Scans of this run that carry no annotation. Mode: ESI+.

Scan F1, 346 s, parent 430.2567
Mass | Abund
177.0925 | 161
184.0697 | 149
199.1474 | 200
219.1368 | 361
221.1448 | 165
223.1309 | 179
227.1360 | 165
229.1896 | 161
232.1765 | 163
233.1177 | 177
247.0875 | 153
268.1039 | 157
274.2630 | 206
295.1182 | 163
313.1302 | 188
318.2182 | 153
331.1464 | 155
341.1355 | 149
357.2470 | 177
361.0127 | 222
361.1458 | 181
364.2298 | 165
368.3629 | 155
378.1590 | 165
379.0346 | 222
382.1790 | 165
413.0050 | 155
430.2591 | 999

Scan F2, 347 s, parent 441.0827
Mass | Abund
173.1331 | 166
184.0704 | 282
235.2259 | 136
261.0991 | 193
264.1541 | 164
266.2771 | 189
267.1998 | 177
268.0926 | 161
268.1809 | 198
269.1471 | 200
272.1303 | 138
275.1926 | 152
275.2387 | 138
281.1490 | 139
287.2027 | 180
288.1773 | 236
295.2013 | 141
325.0071 | 413
339.2363 | 166
342.9794 | 172
344.2000 | 164
361.0189 | 234
367.1203 | 157
374.2991 | 213
379.0301 | 999
411.2353 | 164
417.2076 | 168
423.2918 | 193

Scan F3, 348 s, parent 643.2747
Mass | Abund
200.1090 | 52
215.1475 | 64
311.1314 | 53
319.2033 | 64
319.6720 | 71
363.2404 | 55
364.9763 | 54
365.0441 | 60
393.1421 | 74
396.0853 | 55
407.1439 | 53
423.2835 | 53
451.2834 | 58
549.2531 | 60
554.2282 | 58
565.2427 | 286
566.2363 | 106
567.2407 | 64
593.2448 | 110
593.3099 | 54
594.2449 | 107
597.2748 | 60
625.2612 | 389
626.2602 | 164
627.2707 | 57
641.3925 | 67
641.4526 | 60
643.2677 | 999

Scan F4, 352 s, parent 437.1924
Mass | Abund
181.1001 | 41
184.0760 | 72
185.2086 | 40
188.0733 | 43
189.1270 | 51
189.1647 | 64
205.1195 | 40
215.0779 | 52
221.1514 | 46
223.1490 | 40
237.1617 | 41
253.2154 | 45
258.1988 | 57
267.2121 | 87
281.0258 | 50
285.1766 | 38
292.2220 | 45
296.9418 | 45
303.1224 | 44
309.1842 | 39
313.1294 | 42
320.1194 | 52
338.1849 | 39
374.1725 | 39
406.3137 | 38
435.1979 | 55
435.2749 | 52
437.1938 | 999

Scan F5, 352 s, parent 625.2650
Mass | Abund
169.1026 | 78
171.1105 | 166
183.1092 | 90
240.1781 | 125
267.1171 | 74
274.1880 | 81
335.2277 | 89
385.1981 | 85
405.2321 | 85
423.2502 | 96
431.1105 | 80
437.1966 | 78
442.2185 | 100
484.0844 | 85
487.1542 | 85
502.2350 | 244
530.7449 | 81
559.0094 | 91
562.2571 | 337
563.2667 | 96
567.2538 | 90
580.2446 | 76
607.2478 | 76
608.3826 | 75
622.2696 | 106
623.2971 | 86
623.3795 | 90
625.2701 | 999

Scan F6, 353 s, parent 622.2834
Mass | Abund
173.0954 | 120
189.1293 | 121
194.1204 | 126
218.1509 | 140
235.0736 | 123
240.1717 | 205
245.1604 | 115
249.1444 | 143
253.1602 | 118
259.2003 | 121
319.0654 | 133
353.1500 | 121
364.6924 | 130
373.1988 | 141
415.6631 | 155
432.1866 | 145
437.1890 | 183
438.7427 | 120
442.2162 | 171
502.2437 | 448
520.2332 | 126
540.0092 | 197
549.4011 | 125
562.2580 | 999
563.2488 | 155
619.3651 | 168
620.3278 | 130
622.2866 | 746

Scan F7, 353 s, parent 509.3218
Mass | Abund
184.0703 | 175
185.1398 | 122
187.0830 | 105
191.1420 | 82
213.1221 | 84
219.1004 | 84
227.1528 | 95
256.1774 | 73
270.1004 | 82
274.1855 | 79
274.2276 | 96
279.1117 | 120
287.2054 | 82
338.6629 | 85
352.2383 | 106
353.2362 | 73
356.0768 | 93
367.1793 | 99
373.2414 | 94
411.2926 | 86
430.2210 | 99
448.2707 | 124
468.3438 | 107
472.2130 | 88
482.6908 | 95
494.8125 | 91
507.3052 | 330
509.3273 | 999

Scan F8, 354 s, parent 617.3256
Mass | Abund
171.0944 | 122
183.1185 | 252
184.0668 | 127
190.1227 | 113
194.1078 | 123
232.1520 | 139
240.1729 | 999
243.1816 | 124
254.1553 | 138
255.0830 | 112
287.1223 | 138
303.0643 | 147
350.2007 | 114
355.0354 | 123
389.1446 | 118
403.2029 | 110
419.0883 | 108
419.7284 | 154
468.2502 | 159
497.2291 | 132
508.2711 | 113
527.2814 | 110
532.7463 | 129
558.4346 | 114
586.3853 | 149
599.3400 | 153
614.4474 | 112
615.3428 | 144

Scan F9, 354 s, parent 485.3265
Mass | Abund
177.1583 | 78
185.1299 | 103
187.1505 | 210
189.1244 | 92
189.1654 | 100
205.1236 | 76
205.1592 | 112
211.1135 | 64
218.1205 | 89
219.1366 | 104
233.1589 | 125
245.1513 | 63
251.1650 | 110
253.1465 | 64
261.1446 | 138
271.2022 | 66
275.1970 | 78
309.1367 | 88
373.2838 | 72
393.2761 | 73
421.3120 | 130
423.3250 | 256
439.3143 | 93
451.3154 | 125
452.3156 | 76
467.3104 | 164
483.2900 | 126
485.3287 | 999

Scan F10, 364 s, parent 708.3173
Mass | Abund
184.0777 | 274
184.1240 | 148
249.1157 | 118
261.2235 | 129
265.1096 | 107
266.1844 | 306
315.1750 | 117
337.1076 | 281
338.1104 | 140
339.2175 | 105
395.1042 | 111
428.6512 | 104
433.6668 | 104
468.2316 | 154
528.2513 | 149
533.2705 | 106
537.4908 | 215
557.6959 | 101
557.7172 | 104
588.2787 | 394
589.2870 | 177
648.3027 | 941
649.2985 | 440
650.3109 | 121
669.1990 | 108
677.2847 | 105
687.4260 | 152
708.3231 | 999

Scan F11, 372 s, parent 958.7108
Mass | Abund
177.1654 | 44
187.1510 | 35
189.1652 | 73
201.1595 | 57
203.1788 | 57
217.1581 | 43
265.1770 | 93
275.1601 | 43
277.1825 | 58
343.2289 | 45
345.2423 | 124
371.2598 | 39
395.3272 | 63
396.3396 | 35
407.3362 | 136
408.3363 | 47
409.3326 | 36
425.3361 | 255
426.3420 | 129
427.3442 | 69
435.3282 | 36
453.3352 | 975
454.3373 | 249
455.3432 | 39
471.3463 | 999
472.3493 | 285
473.3530 | 83
493.3335 | 236

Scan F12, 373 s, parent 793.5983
Mass | Abund
177.1845 | 146
184.0737 | 191
207.1719 | 157
219.1800 | 183
251.1626 | 139
259.2439 | 135
275.1259 | 146
277.2530 | 999
285.1825 | 129
287.2332 | 246
293.2123 | 258
305.2485 | 604
306.2520 | 137
323.2573 | 491
324.2835 | 148
352.2229 | 253
407.3278 | 125
425.3396 | 345
429.7610 | 126
453.3389 | 187
471.3504 | 171
515.2658 | 145
614.3011 | 125
674.3220 | 128
734.3356 | 509
735.3361 | 159
791.3608 | 135
791.4853 | 132

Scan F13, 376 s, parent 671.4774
Mass | Abund
322.1292 | 31
335.1010 | 31
337.2058 | 33
339.2503 | 91
355.2155 | 518
356.2151 | 41
357.2009 | 63
359.2187 | 40
373.2263 | 999
374.2284 | 214
375.2279 | 53
391.2357 | 310
392.2358 | 65
584.2654 | 38
585.2719 | 44
642.3284 | 42
656.2874 | 39
669.4185 | 41
669.4813 | 30
671.4741 | 168

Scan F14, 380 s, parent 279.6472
Mass | Abund
162.9451 | 319
179.1816 | 427
181.0992 | 389
184.0726 | 999
185.0788 | 540
192.9563 | 767
194.1273 | 356
199.1179 | 140
219.0670 | 281
219.1401 | 437
228.9757 | 875
240.1003 | 481
241.1025 | 367
244.0347 | 297
245.0821 | 221
254.9977 | 367
272.9937 | 508

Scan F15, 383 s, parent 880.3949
Mass | Abund
183.1105 | 79
184.0728 | 327
187.1458 | 72
191.0691 | 82
205.1190 | 82
215.1375 | 73
299.1401 | 64
318.0424 | 69
341.2862 | 73
438.2583 | 74
467.3360 | 72
487.1067 | 75
533.2924 | 81
555.3323 | 64
602.3339 | 70
699.4036 | 75
699.4716 | 93
722.3497 | 64
748.7684 | 64
760.3456 | 64
814.2175 | 67
820.3702 | 315
821.3786 | 190
822.2783 | 67
828.6041 | 69
877.5113 | 73
878.4597 | 138
880.3907 | 999

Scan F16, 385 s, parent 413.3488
Mass | Abund
171.0514 | 100
175.0267 | 74
175.1166 | 109
184.0717 | 197
185.0993 | 83
188.1157 | 62
189.1294 | 74
197.0995 | 84
236.0640 | 72
237.1273 | 70
239.2342 | 65
246.1372 | 66
255.2042 | 78
256.3130 | 79
304.2241 | 67
308.2908 | 57
325.2715 | 62
328.1597 | 98
350.1183 | 66
350.3096 | 62
353.3190 | 161
354.2992 | 633
355.3126 | 87
377.2219 | 58
396.3213 | 381
397.3210 | 272
411.3597 | 67
413.3467 | 999

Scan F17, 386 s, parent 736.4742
Mass | Abund
184.0735 | 999
187.1085 | 56
193.0155 | 65
198.9829 | 67
211.1328 | 84
240.1062 | 56
243.1344 | 53
295.0692 | 76
316.8898 | 58
322.2360 | 58
349.2258 | 62
373.1944 | 58
381.2631 | 61
401.2433 | 56
403.1517 | 57
413.2481 | 86
417.1897 | 67
441.2324 | 63
450.7422 | 61
543.5422 | 66
560.2940 | 56
625.5756 | 59
672.4010 | 77
677.3754 | 149
686.4355 | 136
687.4401 | 86
687.4957 | 65
733.4052 | 89

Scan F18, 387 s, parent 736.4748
Mass | Abund
184.0744 | 999
197.1280 | 53
201.1258 | 55
208.1335 | 97
218.1248 | 64
219.1049 | 66
275.0473 | 58
293.1411 | 67
309.1754 | 63
318.2557 | 69
341.1108 | 67
365.2585 | 59
375.0246 | 90
416.2877 | 56
431.2419 | 54
462.7908 | 73
479.1932 | 54
621.2175 | 57
673.8161 | 55
677.3752 | 124
686.4391 | 105
687.4395 | 93
687.5065 | 54
688.4414 | 87
693.3132 | 80
733.3970 | 87
733.4525 | 59
736.4849 | 83

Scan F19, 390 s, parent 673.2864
Mass | Abund
204.1365 | 139
229.0489 | 166
243.2071 | 151
275.1996 | 231
313.2710 | 211
342.0331 | 160
343.2232 | 179
347.1821 | 143
347.2143 | 165
347.2404 | 266
379.2619 | 146
396.2539 | 148
399.1380 | 149
524.2680 | 148
567.3354 | 166
570.2841 | 168
571.2933 | 142
583.2574 | 242
584.2349 | 169
586.2805 | 686
614.2772 | 565
637.2615 | 189
653.3946 | 149
654.3207 | 169
670.2605 | 211
670.3367 | 228
671.4233 | 171
673.2827 | 999

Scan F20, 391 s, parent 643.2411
Mass | Abund
187.1455 | 149
229.1158 | 160
253.0915 | 160
347.2162 | 275
349.2554 | 180
403.2287 | 163
496.2670 | 155
510.1937 | 300
511.2350 | 303
527.1909 | 168
554.2892 | 578
555.2357 | 179
556.2346 | 376
557.2382 | 284
565.2029 | 159
581.2758 | 999
582.2812 | 292
583.2194 | 235
584.2156 | 358
585.2245 | 225
599.2739 | 176
600.2612 | 163
609.2792 | 580
610.2686 | 418
612.2631 | 208
625.2245 | 237
641.2736 | 330
641.4059 | 233

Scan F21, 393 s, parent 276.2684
Mass | Abund
176.1445 | 70
184.9497 | 83
191.1394 | 63
219.1851 | 82
261.2253 | 121
276.2702 | 999

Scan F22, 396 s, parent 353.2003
Mass | Abund
177.1591 | 84
182.1228 | 109
183.1255 | 211
184.0739 | 319
200.1381 | 128
226.0829 | 43
241.0368 | 102
277.1112 | 71
279.1012 | 125
297.1328 | 102
308.1984 | 90
312.1169 | 118
312.2448 | 89
313.2740 | 52
317.1799 | 450
333.2166 | 103
335.1873 | 999
336.1919 | 125
337.1333 | 106
350.1647 | 106
351.3029 | 99
353.2027 | 401

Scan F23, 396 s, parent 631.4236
Mass | Abund
178.0810 | 130
189.1263 | 147
191.1941 | 189
221.1321 | 149
235.1661 | 135
245.1435 | 135
254.1549 | 143
292.2190 | 130
294.1101 | 153
306.1480 | 146
313.1982 | 146
317.1779 | 917
317.2888 | 131
318.1719 | 195
334.1702 | 140
335.1932 | 969
336.1884 | 371
346.1606 | 131
351.0940 | 161
353.1995 | 999
391.2560 | 159
407.3266 | 310
420.2245 | 153
428.2276 | 137
435.3264 | 211
444.3344 | 134
531.3698 | 130
595.3212 | 165

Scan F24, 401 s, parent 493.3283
Mass | Abund
179.1462 | 61
183.1142 | 62
184.0736 | 120
194.0136 | 69
203.1913 | 69
211.2063 | 89
217.1236 | 101
231.1367 | 63
235.1336 | 86
247.0973 | 66
247.1454 | 70
257.1566 | 90
265.1627 | 66
265.1898 | 80
273.2786 | 63
279.1994 | 79
283.2515 | 93
304.0647 | 78
322.2546 | 62
341.1817 | 63
355.3347 | 61
412.1339 | 105
435.2370 | 67
447.2004 | 87
453.1814 | 78
468.3224 | 65
477.3531 | 69
493.3267 | 999

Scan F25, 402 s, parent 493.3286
Mass | Abund
175.1205 | 87
184.0753 | 87
185.1306 | 85
191.1069 | 88
193.1322 | 114
203.1361 | 74
203.1776 | 78
210.0735 | 78
211.1172 | 93
211.1494 | 74
231.1567 | 77
231.2026 | 106
233.1479 | 88
234.1378 | 100
239.1300 | 77
249.1056 | 97
259.1667 | 84
269.1473 | 125
276.1690 | 86
318.2493 | 81
332.2610 | 103
344.1729 | 78
347.2193 | 78
354.1852 | 85
356.1800 | 77
376.2734 | 89
426.3388 | 76
493.3300 | 999

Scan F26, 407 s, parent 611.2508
Mass | Abund
197.1048 | 38
255.1738 | 46
266.9986 | 39
303.1382 | 62
313.2233 | 52
320.2030 | 38
322.1919 | 46
332.1296 | 45
334.1915 | 44
350.1176 | 59
393.2340 | 54
411.2120 | 39
433.2563 | 45
443.3222 | 42
495.3444 | 40
499.2686 | 45
504.2415 | 39
517.8488 | 42
523.3644 | 39
549.2452 | 44
551.2255 | 406
552.1583 | 47
552.2333 | 59
553.2314 | 56
583.2529 | 51
609.2739 | 173
609.3659 | 92
611.2503 | 999

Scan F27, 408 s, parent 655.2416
Mass | Abund
189.0859 | 53
205.0860 | 86
215.1435 | 61
269.0997 | 61
283.1602 | 67
318.1459 | 55
365.1376 | 379
383.2170 | 63
400.3077 | 71
403.2453 | 75
406.1688 | 77
513.2059 | 55
526.3120 | 55
527.2368 | 56
537.2614 | 72
553.2117 | 81
566.2080 | 75
568.2279 | 999
568.2787 | 128
569.2375 | 275
570.2477 | 69
572.2390 | 54
581.2064 | 83
594.2324 | 62
594.3121 | 71
595.2140 | 72
653.4205 | 94
655.2324 | 93

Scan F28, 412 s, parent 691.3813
Mass | Abund
184.0752 | 370
193.1050 | 38
214.1089 | 40
236.1352 | 49
249.1538 | 45
254.1392 | 38
260.1249 | 38
298.0757 | 38
301.2121 | 50
328.1697 | 50
345.2091 | 59
349.2325 | 233
350.2560 | 49
351.2289 | 49
365.1342 | 999
366.1506 | 142
367.1398 | 58
442.1517 | 49
523.4796 | 67
570.2708 | 46
609.0278 | 51
628.2892 | 43
629.2974 | 53
656.4720 | 40
664.1982 | 38
675.4612 | 39
688.4174 | 59
689.3878 | 65

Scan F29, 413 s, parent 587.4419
Mass | Abund
184.0726 | 98
216.1017 | 102
228.1271 | 82
241.1959 | 91
256.2002 | 84
287.0983 | 104
293.2273 | 74
317.2027 | 82
329.1354 | 91
333.1339 | 72
385.1042 | 72
401.3139 | 87
421.8798 | 76
498.2801 | 79
519.3391 | 81
540.5724 | 78
551.4174 | 541
552.3840 | 84
552.4218 | 145
553.4216 | 80
554.3961 | 96
560.2352 | 76
566.2574 | 77
569.4290 | 400
570.4299 | 139
571.4438 | 78
585.4059 | 112
587.4466 | 999

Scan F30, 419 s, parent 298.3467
Mass | Abund
167.0882 | 67
183.1769 | 79
184.2027 | 43
186.2290 | 138
196.1190 | 65
198.1059 | 68
199.1521 | 56
209.0335 | 79
211.1450 | 99
236.1048 | 73
241.1547 | 67
241.9964 | 60
253.1881 | 55
289.0772 | 42
296.7976 | 47
298.3445 | 999

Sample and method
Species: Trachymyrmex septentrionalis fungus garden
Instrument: maXis
Method: C18 reversed phase, ESI, maXis Q-TOF
Material: fungus garden
Extract: dichloromethane/methanol
Dataset: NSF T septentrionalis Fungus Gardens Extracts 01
